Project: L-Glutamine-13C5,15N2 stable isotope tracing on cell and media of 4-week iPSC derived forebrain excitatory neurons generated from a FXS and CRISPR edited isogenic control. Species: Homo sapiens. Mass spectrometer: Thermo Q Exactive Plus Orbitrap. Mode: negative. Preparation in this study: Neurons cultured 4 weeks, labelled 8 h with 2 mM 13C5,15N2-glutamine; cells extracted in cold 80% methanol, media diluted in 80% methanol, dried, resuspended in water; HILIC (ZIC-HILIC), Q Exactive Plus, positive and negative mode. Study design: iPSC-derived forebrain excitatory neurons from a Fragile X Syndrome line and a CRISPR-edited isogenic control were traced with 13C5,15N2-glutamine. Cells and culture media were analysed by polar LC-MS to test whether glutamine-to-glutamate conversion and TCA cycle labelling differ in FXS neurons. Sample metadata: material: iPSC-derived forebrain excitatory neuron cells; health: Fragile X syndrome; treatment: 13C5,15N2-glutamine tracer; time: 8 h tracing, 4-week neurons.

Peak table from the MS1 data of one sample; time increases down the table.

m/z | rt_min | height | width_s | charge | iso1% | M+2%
141.030 | 9.68 | 1.1e5 | 23 | - | - | -
227.068 | 9.68 | 1.1e5 | 11 | - | - | -
206.068 | 9.68 | 1.1e5 | 11 | - | - | -
271.095 | 9.68 | 1.1e5 | 5 | - | - | -
234.099 | 9.68 | 1.1e5 | 4 | - | - | -
231.088 | 9.68 | 1.1e5 | 3 | - | - | -
182.056 | 9.68 | 1.1e5 | 20 | - | - | -
164.065 | 9.68 | 1.1e5 | 34 | - | - | -
140.034 | 9.68 | 1.0e5 | 125 | - | - | -
265.050 | 9.71 | 2.1e5 | 17 | 1 | 5 | -
162.959 | 9.73 | 2.2e5 | 65 | - | - | -
191.019 | 9.76 | 1.7e5 | 11 | - | - | -
180.957 | 9.76 | 1.4e5 | 27 | - | - | -
228.932 | 9.76 | 1.1e5 | 23 | - | - | -
263.098 | 9.78 | 3.3e5 | 15 | - | - | -
251.097 | 9.78 | 1.6e5 | 14 | - | - | -
106.048 | 9.80 | 1.1e5 | 6 | - | - | -
282.112 | 9.83 | 1.8e5 | 19 | 1 | 6 | 6
241.980 | 9.85 | 1.3e5 | 10 | - | - | -
131.081 | 9.87 | 1.0e5 | 17 | - | - | -
357.140 | 9.90 | 4.0e5 | 11 | 1 | 10 | -
245.126 | 9.90 | 2.9e5 | 14 | 1 | 10 | -
173.104 | 9.90 | 2.3e5 | 16 | - | - | -
291.168 | 9.90 | 1.7e5 | 10 | 1 | 10 | -
671.323 | 9.90 | 1.2e5 | 9 | - | - | -
215.115 | 9.92 | 7.5e5 | 11 | 1 | 8 | -
143.034 | 9.92 | 1.3e5 | 36 | - | - | -
263.161 | 9.97 | 6.7e5 | 10 | 1 | 13 | -
329.133 | 9.97 | 4.5e5 | 15 | 1 | 15 | -
643.317 | 9.97 | 2.2e5 | 10 | 1 | 32 | 8
293.136 | 9.97 | 1.5e5 | 17 | - | - | -
349.162 | 9.97 | 1.5e5 | 10 | 1 | 9 | -
477.190 | 9.97 | 1.1e5 | 12 | 1 | 23 | -
665.300 | 9.97 | 1.7e5 | 12 | 1 | 30 | 6
615.310 | 9.99 | 7.3e5 | 10 | 1 | 29 | 6
167.118 | 9.99 | 1.7e5 | 12 | - | - | -
125.107 | 9.99 | 1.3e5 | 13 | - | - | -
481.117 | 9.99 | 1.1e5 | 13 | 1 | 18 | -
637.293 | 10.00 | 2.6e5 | 10 | 1 | 32 | 7
291.094 | 10.02 | 1.0e5 | 16 | - | - | -
217.119 | 10.04 | 7.6e5 | 14 | 1 | 11 | -
126.055 | 10.04 | 3.1e5 | 29 | - | - | -
135.030 | 10.04 | 1.8e5 | 13 | - | - | -
370.147 | 10.04 | 1.3e5 | 13 | - | - | -
221.154 | 10.04 | 1.1e5 | 85 | - | - | -
239.101 | 10.09 | 1.9e5 | 16 | - | - | -
425.081 | 10.17 | 1.5e5 | 10 | 1 | 14 | 6
219.562 | 10.26 | 6.8e5 | 12 | 2 | 21 | -
462.116 | 10.26 | 1.8e5 | 10 | 1 | 23 | -
135.030 | 10.28 | 1.5e5 | 16 | - | - | -
474.195 | 10.31 | 1.4e5 | 25 | - | - | -
122.966 | 10.31 | 1.1e5 | 29 | - | - | -
232.925 | 10.33 | 2.3e5 | 26 | - | - | -
96.968 | 10.36 | 3.5e5 | 52 | - | - | -
162.959 | 10.36 | 2.5e5 | 28 | - | - | -
180.957 | 10.36 | 1.7e5 | 25 | - | - | -
321.167 | 10.36 | 1.2e5 | 21 | - | - | -
140.965 | 10.36 | 1.1e5 | 28 | - | - | -
174.954 | 10.38 | 1.3e5 | 33 | - | - | -
103.002 | 10.38 | 1.0e5 | 13 | - | - | -
117.019 | 10.40 | 2.9e5 | 7 | - | - | -
135.030 | 10.40 | 2.3e5 | 7 | - | - | -
104.024 | 10.40 | 1.9e5 | 6 | - | - | -
76.003 | 10.40 | 1.8e5 | 7 | - | - | -
411.199 | 10.40 | 1.5e5 | 24 | - | - | -
115.014 | 10.40 | 1.3e5 | 6 | - | - | -
76.987 | 10.40 | 1.2e5 | 6 | - | - | -
84.027 | 10.40 | 1.1e5 | 10 | - | - | -
160.070 | 10.40 | 1.0e5 | 25 | - | - | -
78.958 | 10.43 | 1.6e5 | 42 | - | - | -
135.030 | 10.50 | 1.4e5 | 6 | - | - | -
312.008 | 10.52 | 5.3e5 | 17 | - | - | -
287.954 | 10.52 | 3.6e5 | 12 | - | - | -
282.994 | 10.52 | 1.5e5 | 16 | - | - | -
210.972 | 10.55 | 8.3e5 | 13 | - | - | -
118.997 | 10.55 | 2.6e5 | 19 | - | - | -
209.975 | 10.55 | 2.1e5 | 13 | - | - | -
262.953 | 10.55 | 1.5e5 | 9 | - | - | -
198.954 | 10.55 | 1.0e5 | 13 | - | - | -
289.949 | 10.57 | 1.7e5 | 10 | - | - | -
150.961 | 10.57 | 1.6e5 | 10 | - | - | -
290.947 | 10.57 | 1.2e5 | 10 | - | - | -
200.965 | 10.60 | 5.5e5 | 9 | - | - | -
110.969 | 10.60 | 4.5e5 | 9 | - | - | -
220.939 | 10.60 | 1.4e5 | 6 | - | - | -
128.967 | 10.60 | 1.3e5 | 10 | - | - | -
270.939 | 10.62 | 2.5e5 | 12 | - | - | -
135.030 | 10.65 | 1.7e5 | 9 | - | - | -
366.927 | 10.65 | 1.5e5 | 13 | 1 | 27 | -
390.982 | 10.67 | 6.3e5 | 5 | 1 | 16 | 7
389.986 | 10.67 | 1.6e5 | 3 | - | - | -
118.941 | 10.69 | 6.2e5 | 20 | - | - | -
117.020 | 10.69 | 2.7e5 | 20 | - | - | -
129.018 | 10.69 | 2.0e5 | 38 | - | - | -
96.955 | 10.72 | 2.2e5 | 7 | - | - | -
238.891 | 10.72 | 1.7e5 | 15 | - | - | -
119.035 | 10.72 | 1.0e5 | 6 | - | - | -
306.998 | 10.72 | 1.0e5 | 12 | - | - | -
232.883 | 10.74 | 1.6e5 | 12 | - | - | -
96.953 | 10.74 | 1.6e5 | 6 | - | - | -
138.970 | 10.77 | 9.6e5 | 16 | - | - | -
336.859 | 10.77 | 5.2e5 | 12 | 1 | 1 | 1
97.958 | 10.77 | 3.6e5 | 12 | - | - | -
314.865 | 10.77 | 2.6e5 | 10 | 1 | 18 | 26
176.916 | 10.77 | 2.1e5 | 10 | - | - | -
434.814 | 10.77 | 1.4e5 | 10 | 1 | 26 | 32
236.883 | 10.77 | 1.4e5 | 7 | - | - | -
173.008 | 10.77 | 1.2e5 | 25 | - | - | -
330.842 | 10.77 | 1.0e5 | 10 | - | - | -
117.020 | 10.79 | 3.0e5 | 9 | - | - | -
143.035 | 10.79 | 2.3e5 | 13 | - | - | -
218.905 | 10.79 | 2.2e5 | 13 | - | - | -
196.931 | 10.79 | 2.0e5 | 10 | - | - | -
195.926 | 10.79 | 2.0e5 | 9 | - | - | -
79.956 | 10.79 | 1.9e5 | 10 | - | - | -
456.809 | 10.79 | 1.7e5 | 12 | - | - | -
239.105 | 10.79 | 1.3e5 | 13 | - | - | -
212.075 | 10.79 | 1.2e5 | 247 | - | - | -
268.095 | 10.79 | 1.1e5 | 5 | - | - | -
314.877 | 10.81 | 1.4e5 | 8 | - | - | -
254.894 | 10.81 | 1.1e5 | 7 | - | - | -
175.936 | 10.84 | 1.1e5 | 10 | - | - | -
111.008 | 10.86 | 1.7e5 | 30 | - | - | -
405.118 | 10.86 | 1.6e5 | 9 | - | - | -
176.932 | 10.86 | 1.5e5 | 17 | - | - | -
109.003 | 10.86 | 1.1e5 | 6 | - | - | -
191.019 | 10.89 | 9.5e5 | 7 | - | - | -
252.915 | 10.89 | 6.9e5 | 4 | - | - | -
270.926 | 10.89 | 1.9e5 | 4 | - | - | -
136.939 | 10.89 | 1.6e5 | 20 | - | - | -
348.903 | 10.89 | 1.1e5 | 3 | - | - | -
390.982 | 10.89 | 3.3e5 | 3 | 1 | 17 | -
311.169 | 10.91 | 2.7e5 | 84 | 1 | 18 | -
325.185 | 10.91 | 2.3e5 | 122 | - | - | -
158.934 | 10.91 | 1.9e5 | 12 | - | - | -
265.148 | 10.91 | 1.4e5 | 8 | 1 | 5 | -
406.903 | 10.91 | 1.6e5 | 6 | 1 | 16 | 9
427.100 | 10.91 | 1.1e5 | 10 | 1 | 14 | -
117.019 | 10.93 | 3.0e5 | 6 | - | - | -
257.116 | 10.93 | 1.6e5 | 3 | - | - | -
106.048 | 10.93 | 1.3e5 | 13 | - | - | -
145.097 | 11.01 | 3.3e5 | 23 | - | - | -
217.119 | 11.01 | 1.8e5 | 20 | - | - | -
239.101 | 11.01 | 2.6e5 | 19 | 1 | 3 | -
117.019 | 11.03 | 3.4e5 | 7 | - | - | -
143.035 | 11.03 | 2.1e5 | 14 | - | - | -
84.019 | 11.03 | 1.8e5 | 29 | - | - | -
222.078 | 11.03 | 1.4e5 | 5 | - | - | -
119.035 | 11.03 | 1.3e5 | 9 | - | - | -
168.041 | 11.03 | 1.3e5 | 27 | - | - | -
178.073 | 11.03 | 1.3e5 | 29 | - | - | -
109.003 | 11.03 | 1.1e5 | 14 | - | - | -
131.043 | 11.03 | 1.1e5 | 29 | - | - | -
242.068 | 11.03 | 1.1e5 | 6 | - | - | -
231.100 | 11.03 | 1.1e5 | 13 | - | - | -
106.036 | 11.03 | 1.0e5 | 42 | - | - | -
186.067 | 11.05 | 1.2e5 | 26 | - | - | -
135.038 | 11.05 | 1.1e5 | 56 | - | - | -
117.020 | 11.15 | 3.1e5 | 9 | - | - | -
119.035 | 11.22 | 1.2e5 | 6 | - | - | -
215.057 | 11.22 | 1.2e5 | 22 | - | - | -
164.057 | 11.22 | 1.2e5 | 43 | - | - | -
78.958 | 11.30 | 1.4e5 | 98 | - | - | -
143.035 | 11.32 | 1.8e5 | 10 | - | - | -
106.048 | 11.34 | 1.5e5 | 55 | - | - | -
149.082 | 11.34 | 1.3e5 | 61 | - | - | -
119.035 | 11.34 | 1.2e5 | 7 | - | - | -
257.079 | 11.34 | 1.0e5 | 4 | - | - | -
285.111 | 11.34 | 1.0e5 | 16 | - | - | -
160.070 | 11.34 | 1.0e5 | 42 | - | - | -
144.056 | 11.42 | 6.8e5 | 101 | - | - | -
119.060 | 11.42 | 3.2e5 | 108 | - | - | -
117.020 | 11.42 | 3.0e5 | 7 | - | - | -
255.100 | 11.42 | 2.6e5 | 6 | - | - | -
232.084 | 11.42 | 2.2e5 | 30 | - | - | -
115.029 | 11.42 | 2.2e5 | 78 | - | - | -
240.089 | 11.42 | 1.9e5 | 26 | - | - | -
253.085 | 11.42 | 1.7e5 | 6 | 1 | 5 | -
230.068 | 11.42 | 1.6e5 | 30 | - | - | -
227.105 | 11.42 | 1.6e5 | 6 | - | - | -
186.067 | 11.42 | 1.5e5 | 39 | - | - | -
269.116 | 11.42 | 1.4e5 | 16 | 1 | 6 | -
264.100 | 11.42 | 1.4e5 | 3 | - | - | -
259.095 | 11.42 | 1.3e5 | 6 | - | - | -
188.082 | 11.42 | 1.3e5 | 75 | - | - | -
178.073 | 11.42 | 1.3e5 | 20 | - | - | -
168.077 | 11.42 | 1.2e5 | 16 | - | - | -
254.105 | 11.42 | 1.1e5 | 13 | - | - | -
134.054 | 11.42 | 1.1e5 | 54 | - | - | -
195.067 | 11.42 | 1.1e5 | 52 | - | - | -
127.014 | 11.42 | 1.0e5 | 13 | - | - | -
165.066 | 11.46 | 1.0e5 | 74 | - | - | -
131.081 | 11.51 | 1.8e5 | 23 | - | - | -
223.074 | 11.61 | 1.5e5 | 25 | - | - | -
241.084 | 11.66 | 2.5e5 | 26 | - | - | -
229.084 | 11.66 | 2.3e5 | 30 | - | - | -
239.105 | 11.66 | 1.5e5 | 26 | - | - | -
149.071 | 11.66 | 1.1e5 | 75 | - | - | -
227.093 | 11.66 | 1.1e5 | 10 | - | - | -
214.109 | 11.66 | 1.0e5 | 23 | - | - | -
